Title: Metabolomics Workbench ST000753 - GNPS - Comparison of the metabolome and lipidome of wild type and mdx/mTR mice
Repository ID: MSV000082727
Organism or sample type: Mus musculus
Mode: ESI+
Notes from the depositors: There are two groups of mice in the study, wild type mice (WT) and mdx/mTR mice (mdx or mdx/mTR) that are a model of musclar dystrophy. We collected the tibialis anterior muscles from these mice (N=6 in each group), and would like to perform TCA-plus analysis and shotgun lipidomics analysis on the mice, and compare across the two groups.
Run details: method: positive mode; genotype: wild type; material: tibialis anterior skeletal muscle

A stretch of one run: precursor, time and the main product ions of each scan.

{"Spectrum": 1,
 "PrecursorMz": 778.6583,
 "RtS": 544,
 "mz": [184.071, 193.014, 209.013, 221.046, 237.043, 387.296, 461.291, 473.330, 489.328, 491.343, 637.517, 637.559, 713.558, 713.588, 720.555, 725.608, 731.610, 743.616, 743.731, 761.631, 778.651],
 "height": [6, 2, 3, 12, 4, 3, 5, 23, 2, 3, 2, 3, 3, 2, 2, 8, 3, 89, 3, 14, 100]}

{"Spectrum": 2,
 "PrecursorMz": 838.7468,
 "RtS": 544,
 "mz": [184.073, 521.258, 521.456, 523.471, 547.476, 549.488, 551.508, 565.479, 575.506, 577.521, 653.548, 697.512, 761.505, 761.529, 773.552, 779.606, 791.559, 803.714, 820.556, 821.642, 821.724, 838.742],
 "height": [7, 4, 11, 12, 43, 99, 16, 7, 7, 9, 11, 4, 8, 4, 11, 5, 8, 19, 4, 3, 21, 100]}

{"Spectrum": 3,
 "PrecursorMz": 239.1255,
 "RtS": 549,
 "mz": [59.065, 77.043, 84.082, 85.085, 98.981, 102.130, 105.035, 109.065, 110.026, 127.049, 133.084, 154.093, 155.049, 155.079, 163.074, 170.077, 180.976, 197.087, 197.103, 221.157],
 "height": [11, 5, 16, 3, 7, 21, 55, 4, 5, 7, 10, 7, 8, 7, 100, 6, 8, 23, 4, 16]}

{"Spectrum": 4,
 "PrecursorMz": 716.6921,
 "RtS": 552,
 "mz": [59.063, 699.570, 699.593, 716.694],
 "height": [21, 1, 2, 100]}

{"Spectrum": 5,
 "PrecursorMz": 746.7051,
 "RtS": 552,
 "mz": [72.045, 88.078, 88.113, 89.072, 89.114, 184.074, 601.515, 601.550, 602.522, 605.533, 605.558, 640.629, 640.661, 658.631, 680.594, 680.618, 680.663, 686.627, 702.622, 711.658, 729.670, 746.710],
 "height": [2, 3, 19, 8, 3, 23, 15, 2, 2, 3, 11, 14, 2, 3, 1, 12, 3, 13, 2, 2, 2, 100]}

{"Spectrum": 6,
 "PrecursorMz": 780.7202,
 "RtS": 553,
 "mz": [88.113, 182.083, 184.072, 221.045, 474.330, 475.328, 549.508, 551.512, 577.514, 639.538, 640.625, 679.606, 679.617, 698.617, 721.465, 721.477, 745.622, 745.666, 762.643, 762.682, 763.622, 763.651],
 "height": [9, 21, 38, 7, 15, 18, 9, 13, 30, 12, 25, 15, 8, 19, 11, 17, 100, 17, 12, 9, 19, 9]}

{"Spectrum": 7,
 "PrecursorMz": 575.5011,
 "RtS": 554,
 "mz": [149.023, 149.130, 150.026, 205.085, 206.091, 265.259, 279.159, 280.163, 296.182, 297.194, 533.539, 557.531, 573.654, 575.504],
 "height": [9, 1, 4, 6, 3, 1, 12, 15, 1, 1, 1, 1, 1, 100]}

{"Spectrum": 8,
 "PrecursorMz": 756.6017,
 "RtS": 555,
 "mz": [184.074, 337.241, 360.349, 397.294, 416.310, 551.503, 573.472, 636.527, 696.585, 697.478, 756.605],
 "height": [4, 11, 1, 2, 1, 1, 1, 1, 23, 1, 100]}

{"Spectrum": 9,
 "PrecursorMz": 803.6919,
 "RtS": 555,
 "mz": [59.062, 151.110, 184.073, 413.265, 506.375, 529.386, 530.394, 575.504, 575.522, 576.480, 576.512, 743.623, 785.681, 786.620, 786.655, 803.683],
 "height": [6, 1, 1, 33, 1, 1, 2, 2, 1, 1, 6, 2, 1, 2, 2, 100]}

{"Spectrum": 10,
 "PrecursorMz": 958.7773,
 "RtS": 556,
 "mz": [59.062, 88.113, 301.142, 663.440, 680.481, 680.622],
 "height": [2, 4, 24, 2, 3, 100]}

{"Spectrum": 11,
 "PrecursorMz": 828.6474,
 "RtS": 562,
 "mz": [149.132, 575.506, 577.521, 601.515, 623.512, 645.487, 769.477, 811.634, 817.610, 828.656],
 "height": [1, 2, 2, 1, 1, 28, 34, 12, 3, 100]}

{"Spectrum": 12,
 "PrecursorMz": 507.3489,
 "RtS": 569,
 "mz": [88.112, 116.144, 121.101, 145.099, 147.118, 177.164, 181.086, 195.104, 197.080, 215.179, 227.183, 229.196, 237.113, 255.217, 257.224, 263.124, 425.278, 447.143, 475.332, 489.261, 489.315, 507.343],
 "height": [1, 2, 1, 1, 1, 2, 1, 1, 26, 1, 1, 1, 2, 1, 2, 1, 1, 3, 1, 1, 2, 100]}

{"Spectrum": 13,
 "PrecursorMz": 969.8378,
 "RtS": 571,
 "mz": [184.073, 713.593, 969.835],
 "height": [11, 3, 100]}

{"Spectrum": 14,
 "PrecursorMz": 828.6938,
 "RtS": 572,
 "mz": [211.096, 221.189, 311.259, 337.274, 531.441, 533.457, 543.443, 545.459, 547.471, 557.453, 571.474, 573.488, 585.490, 597.489, 599.503, 613.569, 645.486, 769.479, 793.670, 811.680, 826.056, 828.700],
 "height": [15, 1, 1, 1, 6, 5, 1, 1, 1, 9, 3, 12, 1, 1, 2, 2, 5, 5, 1, 6, 1, 100]}

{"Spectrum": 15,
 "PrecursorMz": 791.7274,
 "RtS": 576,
 "mz": [491.410, 492.412, 493.424, 494.430, 495.439, 496.446, 517.427, 518.429, 519.442, 520.444, 522.461, 545.458, 546.460, 547.472, 548.476, 550.488, 573.488, 574.492, 575.503, 576.507, 602.522, 774.668],
 "height": [32, 53, 64, 99, 29, 45, 42, 85, 50, 100, 17, 34, 76, 21, 53, 29, 31, 99, 34, 88, 43, 55]}

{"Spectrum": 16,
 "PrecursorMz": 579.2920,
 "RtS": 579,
 "mz": [301.141, 579.294],
 "height": [100, 17]}

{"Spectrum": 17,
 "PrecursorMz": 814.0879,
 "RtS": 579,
 "mz": [109.101, 182.061, 184.073, 185.082, 193.193, 197.080, 259.135, 263.125, 396.312, 549.501, 651.509, 651.550, 655.617, 673.485, 673.523, 691.518, 771.462, 771.492, 771.551, 779.558, 796.625, 796.647],
 "height": [15, 7, 82, 3, 10, 100, 4, 16, 14, 37, 6, 25, 25, 13, 68, 13, 20, 20, 7, 20, 20, 20]}

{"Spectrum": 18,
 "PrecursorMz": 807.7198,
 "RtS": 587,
 "mz": [59.062, 184.073, 185.077, 547.475, 797.672, 807.715],
 "height": [6, 43, 5, 3, 4, 100]}

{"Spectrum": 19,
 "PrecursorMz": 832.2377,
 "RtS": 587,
 "mz": [184.071, 281.054, 355.068, 503.109, 534.457, 535.468, 536.471, 537.485, 547.469, 558.460, 559.470, 560.473, 561.477, 572.476, 573.485, 574.493, 575.493, 576.505, 577.522, 814.702, 815.703, 832.240],
 "height": [14, 6, 18, 4, 14, 9, 5, 5, 4, 8, 9, 15, 8, 6, 8, 11, 14, 11, 5, 10, 9, 100]}

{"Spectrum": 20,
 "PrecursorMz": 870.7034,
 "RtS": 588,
 "mz": [261.221, 548.475, 549.475, 570.458, 571.469, 572.475, 573.485, 574.491, 575.496, 576.506, 577.511, 596.476, 597.482, 598.492, 599.499, 600.510, 601.512, 602.525, 603.524, 835.703, 853.722, 867.966],
 "height": [4, 8, 9, 9, 25, 33, 85, 44, 53, 14, 14, 11, 24, 38, 66, 5, 11, 6, 7, 11, 100, 4]}

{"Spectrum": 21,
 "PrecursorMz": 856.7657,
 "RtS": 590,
 "mz": [261.221, 263.235, 317.246, 337.274, 339.295, 547.475, 557.459, 559.472, 561.488, 571.472, 573.486, 575.505, 583.472, 585.489, 587.503, 597.487, 599.502, 601.517, 821.702, 839.713, 854.013],
 "height": [7, 3, 3, 4, 3, 3, 19, 100, 87, 42, 33, 7, 3, 64, 8, 47, 41, 23, 11, 77, 3]}

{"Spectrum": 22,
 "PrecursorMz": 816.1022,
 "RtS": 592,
 "mz": [184.069, 265.274, 355.071, 521.450, 675.511, 758.569, 773.496, 783.755, 799.686],
 "height": [100, 18, 10, 6, 14, 59, 22, 23, 30]}

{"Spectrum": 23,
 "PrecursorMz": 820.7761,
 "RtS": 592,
 "mz": [519.440, 520.446, 521.453, 522.461, 523.464, 524.475, 545.456, 546.460, 547.469, 548.477, 549.480, 550.488, 551.496, 573.489, 574.492, 575.495, 576.506, 577.510, 602.523, 603.526, 785.694, 803.703],
 "height": [8, 23, 44, 66, 65, 6, 8, 26, 55, 87, 100, 6, 7, 14, 51, 73, 22, 29, 16, 23, 6, 33]}

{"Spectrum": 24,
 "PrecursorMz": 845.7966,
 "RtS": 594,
 "mz": [237.221, 263.237, 311.259, 545.457, 546.460, 547.470, 548.474, 549.486, 550.492, 571.472, 572.475, 573.486, 574.489, 575.503, 576.504, 599.503, 600.506, 601.519, 602.521, 810.707, 828.715, 843.044],
 "height": [4, 8, 5, 17, 29, 62, 80, 18, 29, 14, 28, 73, 100, 7, 13, 29, 52, 8, 21, 14, 74, 7]}

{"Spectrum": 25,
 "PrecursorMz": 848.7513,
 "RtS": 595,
 "mz": [547.473, 548.474, 549.477, 550.482, 551.487, 552.500, 553.500, 573.484, 574.486, 575.492, 576.499, 577.500, 600.507, 601.511, 602.514, 603.519, 604.525, 605.531, 813.718, 831.722, 848.753],
 "height": [2, 5, 9, 11, 8, 2, 1, 2, 6, 12, 15, 10, 1, 2, 4, 3, 1, 1, 1, 10, 100]}

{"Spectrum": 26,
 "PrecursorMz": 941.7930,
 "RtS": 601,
 "mz": [88.113, 89.071, 89.116, 325.209, 639.485, 875.693, 882.753, 924.774, 938.756],
 "height": [100, 4, 10, 4, 5, 3, 5, 6, 3]}

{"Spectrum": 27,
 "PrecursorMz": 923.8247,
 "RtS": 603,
 "mz": [574.491, 575.507, 576.506, 577.511, 578.513, 598.490, 599.505, 600.509, 601.520, 602.523, 623.503, 624.507, 625.519, 626.524, 627.535, 628.537, 649.513, 650.517, 651.533, 652.536, 888.744, 906.764],
 "height": [6, 12, 31, 31, 22, 11, 25, 47, 10, 16, 13, 27, 50, 91, 7, 16, 9, 11, 6, 13, 11, 100]}

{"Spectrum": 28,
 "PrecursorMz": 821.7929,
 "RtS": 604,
 "mz": [237.220, 239.236, 263.236, 313.273, 521.455, 522.459, 523.471, 524.474, 547.470, 548.474, 549.485, 550.488, 575.502, 576.505, 577.518, 578.521, 603.534, 604.537, 786.703, 804.717, 819.120],
 "height": [4, 3, 3, 2, 37, 52, 36, 51, 67, 90, 75, 100, 47, 73, 8, 18, 4, 10, 3, 17, 6]}

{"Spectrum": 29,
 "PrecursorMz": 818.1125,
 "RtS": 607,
 "mz": [184.068, 184.080, 520.536, 520.557, 538.567, 547.462, 575.499, 677.556, 785.793, 799.784, 800.778, 800.812],
 "height": [21, 32, 36, 99, 18, 92, 75, 82, 66, 67, 100, 44]}

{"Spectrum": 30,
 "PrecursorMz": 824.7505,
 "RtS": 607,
 "mz": [523.455, 524.466, 524.485, 525.476, 525.494, 526.484, 527.475, 527.501, 548.450, 548.480, 549.480, 550.486, 551.486, 552.502, 553.506, 576.507, 577.500, 577.526, 578.517, 579.517, 580.526, 824.754],
 "height": [2, 2, 4, 3, 2, 5, 2, 2, 1, 3, 8, 12, 14, 8, 3, 2, 5, 2, 9, 7, 2, 100]}

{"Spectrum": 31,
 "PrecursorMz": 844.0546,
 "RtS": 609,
 "mz": [547.449, 575.504],
 "height": [43, 100]}

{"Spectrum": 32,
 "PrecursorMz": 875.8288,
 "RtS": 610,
 "mz": [263.235, 264.239, 265.247, 573.488, 574.493, 575.497, 576.504, 577.510, 578.514, 579.525, 580.529, 599.505, 600.508, 601.513, 602.518, 603.527, 604.530, 840.746, 857.749, 858.756, 872.979],
 "height": [4, 4, 3, 8, 36, 72, 95, 100, 84, 9, 6, 6, 30, 61, 71, 59, 52, 9, 4, 80, 6]}

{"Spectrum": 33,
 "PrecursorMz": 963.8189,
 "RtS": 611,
 "mz": [59.062, 599.488, 599.509, 601.522, 618.534, 862.770, 878.727, 881.747, 903.748, 905.751, 928.806, 928.872, 946.808, 953.770, 963.814],
 "height": [4, 1, 2, 3, 1, 1, 8, 1, 12, 8, 1, 1, 1, 1, 100]}

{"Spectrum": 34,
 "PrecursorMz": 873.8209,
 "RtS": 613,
 "mz": [261.222, 262.225, 263.237, 264.241, 313.274, 337.274, 339.290, 550.491, 573.488, 574.491, 575.503, 576.506, 577.519, 578.523, 599.503, 600.507, 601.520, 602.522, 604.538, 838.739, 856.748, 870.987],
 "height": [7, 3, 7, 3, 4, 3, 3, 3, 45, 67, 76, 100, 30, 49, 63, 93, 27, 50, 4, 16, 92, 7]}

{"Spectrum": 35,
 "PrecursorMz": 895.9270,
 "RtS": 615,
 "mz": [88.113, 89.116, 313.274, 549.483, 550.484, 551.503, 592.827, 593.823, 594.838, 595.843, 596.458, 600.504, 601.518, 607.848, 622.481, 623.509, 626.512, 808.566, 827.711, 860.704, 878.714, 879.743],
 "height": [100, 30, 16, 41, 40, 95, 26, 30, 19, 20, 16, 18, 19, 18, 16, 50, 16, 37, 45, 19, 17, 58]}

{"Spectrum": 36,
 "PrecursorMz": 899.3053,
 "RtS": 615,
 "mz": [261.221, 263.237, 339.289, 575.503, 576.508, 577.519, 578.521, 597.489, 598.491, 599.504, 600.508, 601.519, 602.523, 603.534, 604.539, 625.519, 626.523, 863.748, 864.748, 881.760, 882.764, 899.304],
 "height": [3, 3, 4, 9, 6, 5, 3, 6, 4, 84, 56, 100, 61, 27, 18, 10, 8, 4, 6, 26, 41, 9]}

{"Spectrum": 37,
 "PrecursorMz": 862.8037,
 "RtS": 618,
 "mz": [561.484, 562.489, 563.497, 564.506, 565.508, 566.525, 574.490, 575.501, 576.508, 577.513, 579.523, 587.506, 588.509, 589.507, 590.523, 591.527, 601.521, 602.522, 603.529, 604.541, 605.540, 845.753],
 "height": [18, 49, 100, 73, 81, 8, 18, 43, 54, 69, 10, 14, 50, 97, 18, 33, 11, 32, 53, 12, 13, 39]}

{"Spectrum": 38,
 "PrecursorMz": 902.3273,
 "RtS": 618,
 "mz": [597.862, 601.518, 602.523, 603.529, 604.537, 605.543, 613.891, 884.782, 885.784, 902.326],
 "height": [19, 44, 100, 46, 44, 13, 9, 12, 8, 36]}

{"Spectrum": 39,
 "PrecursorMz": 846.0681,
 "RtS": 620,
 "mz": [547.476, 548.468, 548.493, 549.468, 549.503, 573.492, 573.527, 574.476, 574.502, 575.473, 575.492, 575.518, 599.507, 600.493, 810.807, 828.691, 828.724, 828.800, 828.842, 829.719],
 "height": [100, 31, 16, 10, 76, 83, 24, 91, 45, 8, 52, 55, 16, 11, 13, 19, 29, 6, 35, 6]}

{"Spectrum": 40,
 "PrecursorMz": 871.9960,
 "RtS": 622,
 "mz": [184.073, 339.282, 550.482, 551.510, 572.487, 573.216, 573.492, 574.489, 575.495, 576.497, 576.545, 577.503, 598.479, 598.494, 598.537, 599.511, 600.487, 600.517, 601.514, 853.892, 854.734, 855.720],
 "height": [16, 5, 13, 9, 23, 12, 70, 60, 73, 31, 9, 15, 9, 30, 6, 76, 9, 54, 19, 7, 100, 15]}

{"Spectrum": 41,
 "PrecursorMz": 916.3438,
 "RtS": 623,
 "mz": [610.873, 611.879, 612.886, 613.892, 614.895, 913.410, 916.341],
 "height": [15, 79, 76, 46, 7, 3, 100]}

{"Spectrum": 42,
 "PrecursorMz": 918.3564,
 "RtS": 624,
 "mz": [611.907, 612.885, 613.891, 614.899, 615.896, 915.421, 918.352],
 "height": [5, 32, 100, 32, 3, 3, 81]}

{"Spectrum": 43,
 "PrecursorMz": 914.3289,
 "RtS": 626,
 "mz": [601.523, 608.861, 609.869, 610.876, 611.882, 612.888, 613.894, 614.898, 615.534, 617.548, 911.416, 914.331],
 "height": [1, 3, 34, 38, 30, 17, 7, 1, 1, 1, 1, 100]}

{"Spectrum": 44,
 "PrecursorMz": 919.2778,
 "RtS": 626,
 "mz": [612.890, 613.894, 614.898, 615.901],
 "height": [7, 67, 100, 10]}

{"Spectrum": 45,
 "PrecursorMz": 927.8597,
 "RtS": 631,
 "mz": [339.290, 577.517, 578.522, 579.534, 580.535, 600.506, 602.525, 603.536, 604.539, 605.551, 606.554, 625.519, 626.523, 627.536, 628.540, 629.554, 630.553, 653.552, 654.555, 892.785, 910.796, 924.856],
 "height": [8, 24, 32, 10, 19, 7, 8, 36, 66, 25, 51, 16, 36, 40, 78, 9, 22, 21, 48, 10, 100, 5]}

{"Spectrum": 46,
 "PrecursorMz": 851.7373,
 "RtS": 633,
 "mz": [239.237, 265.253, 313.275, 549.490, 550.494, 551.504, 552.507, 576.683, 577.520, 578.523, 579.535, 580.537, 606.557, 834.769, 849.074],
 "height": [4, 3, 2, 7, 12, 57, 71, 2, 77, 100, 5, 8, 4, 7, 4]}

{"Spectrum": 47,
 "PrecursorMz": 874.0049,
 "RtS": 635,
 "mz": [184.075, 263.238, 264.241, 573.485, 574.492, 574.539, 575.500, 576.507, 577.513, 578.522, 599.485, 599.510, 600.510, 601.517, 602.518, 856.739, 856.786, 856.875],
 "height": [5, 5, 4, 28, 55, 6, 52, 100, 12, 8, 7, 13, 49, 31, 69, 36, 4, 5]}

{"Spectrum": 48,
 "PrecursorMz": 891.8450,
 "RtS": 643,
 "mz": [575.503, 576.507, 577.520, 578.521, 589.522, 590.525, 591.534, 592.539, 593.551, 594.554, 603.531, 604.537, 605.549, 606.554, 617.553, 618.552, 619.570, 620.574, 874.797, 888.975],
 "height": [22, 36, 17, 36, 11, 21, 52, 100, 20, 41, 26, 51, 5, 9, 30, 66, 3, 8, 4, 5]}

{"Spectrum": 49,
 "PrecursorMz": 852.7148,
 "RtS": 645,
 "mz": [239.235, 551.503, 565.520, 579.534, 607.566],
 "height": [2, 77, 4, 100, 2]}

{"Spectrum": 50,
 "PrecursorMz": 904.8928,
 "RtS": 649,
 "mz": [265.253, 575.505, 577.521, 579.536, 603.536, 605.551, 607.566, 631.568, 633.584, 887.811, 901.951],
 "height": [4, 16, 29, 2, 85, 100, 26, 38, 5, 11, 4]}

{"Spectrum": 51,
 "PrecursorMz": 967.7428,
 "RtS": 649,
 "mz": [116.141, 118.085, 119.027, 579.536, 580.531, 621.585, 622.588, 652.545, 655.498, 866.823, 871.769, 872.777, 873.767, 873.799, 885.783, 907.771, 909.795, 950.858, 967.744],
 "height": [2, 9, 23, 32, 3, 2, 3, 2, 2, 54, 15, 3, 2, 5, 3, 4, 45, 2, 100]}

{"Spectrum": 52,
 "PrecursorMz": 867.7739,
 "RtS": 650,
 "mz": [253.252, 254.256, 327.290, 578.691, 579.533, 580.537, 581.531, 581.926, 582.119, 582.305, 582.481, 865.051],
 "height": [5, 3, 2, 4, 90, 100, 3, 5, 8, 4, 5, 5]}

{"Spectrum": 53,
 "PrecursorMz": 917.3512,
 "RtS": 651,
 "mz": [579.535, 580.540, 602.525, 603.517, 603.551, 611.879, 611.893, 612.886, 613.891, 614.880, 617.539, 617.572, 618.559, 619.562, 620.591, 822.466, 827.673, 852.513, 857.579, 857.685, 857.798, 917.349],
 "height": [12, 13, 2, 1, 2, 1, 1, 50, 25, 1, 5, 4, 6, 2, 3, 1, 2, 1, 1, 1, 2, 100]}

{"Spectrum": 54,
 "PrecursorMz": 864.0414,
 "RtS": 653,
 "mz": [563.537, 564.544, 566.553, 577.521, 578.522, 589.554, 590.558, 592.574, 604.543, 846.798],
 "height": [42, 69, 3, 9, 18, 46, 100, 4, 4, 26]}

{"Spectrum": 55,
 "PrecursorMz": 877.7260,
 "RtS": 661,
 "mz": [575.504, 576.508, 577.515, 578.521, 579.523, 580.531, 595.488, 597.485, 603.533, 604.538, 606.566, 621.486, 860.853, 877.732],
 "height": [2, 3, 18, 29, 1, 2, 1, 1, 8, 18, 1, 1, 1, 100]}

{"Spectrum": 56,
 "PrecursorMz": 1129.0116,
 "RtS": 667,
 "mz": [221.087, 355.068, 356.069, 429.090, 430.092, 549.492, 551.511, 573.485, 575.503, 577.514, 599.509, 601.521, 603.537, 829.720, 831.746, 855.744, 857.761, 1111.977, 1112.010, 1112.347, 1125.394, 1129.010],
 "height": [1, 1, 1, 2, 1, 1, 1, 4, 13, 5, 4, 3, 2, 4, 3, 22, 2, 3, 1, 1, 1, 100]}

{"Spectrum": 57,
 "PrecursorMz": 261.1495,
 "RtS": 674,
 "mz": [98.975, 99.971, 99.977, 101.009, 140.000, 141.005, 142.039, 158.995, 159.029, 160.005, 160.016, 160.035, 160.979, 200.063, 200.965, 201.064, 220.029, 226.115, 226.164, 226.186, 242.974],
 "height": [100, 3, 10, 6, 56, 50, 19, 49, 25, 4, 20, 17, 12, 49, 14, 27, 28, 5, 14, 19, 15]}

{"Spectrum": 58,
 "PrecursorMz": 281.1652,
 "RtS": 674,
 "mz": [121.028, 122.031, 123.033, 149.022, 150.026, 151.028, 205.084, 206.089, 207.091, 281.165],
 "height": [4, 3, 3, 61, 85, 100, 5, 10, 20, 30]}

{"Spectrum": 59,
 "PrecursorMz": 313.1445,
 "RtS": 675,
 "mz": [91.054, 105.029, 121.029, 133.104, 149.022, 205.088, 231.026, 239.060, 253.225, 269.037, 296.198, 296.217, 313.144],
 "height": [71, 7, 8, 4, 100, 34, 2, 2, 4, 12, 6, 5, 52]}

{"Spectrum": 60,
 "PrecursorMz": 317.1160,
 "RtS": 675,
 "mz": [88.114, 128.950, 238.874, 256.958, 257.250, 282.256, 299.250, 317.116],
 "height": [4, 1, 1, 5, 2, 2, 1, 100]}
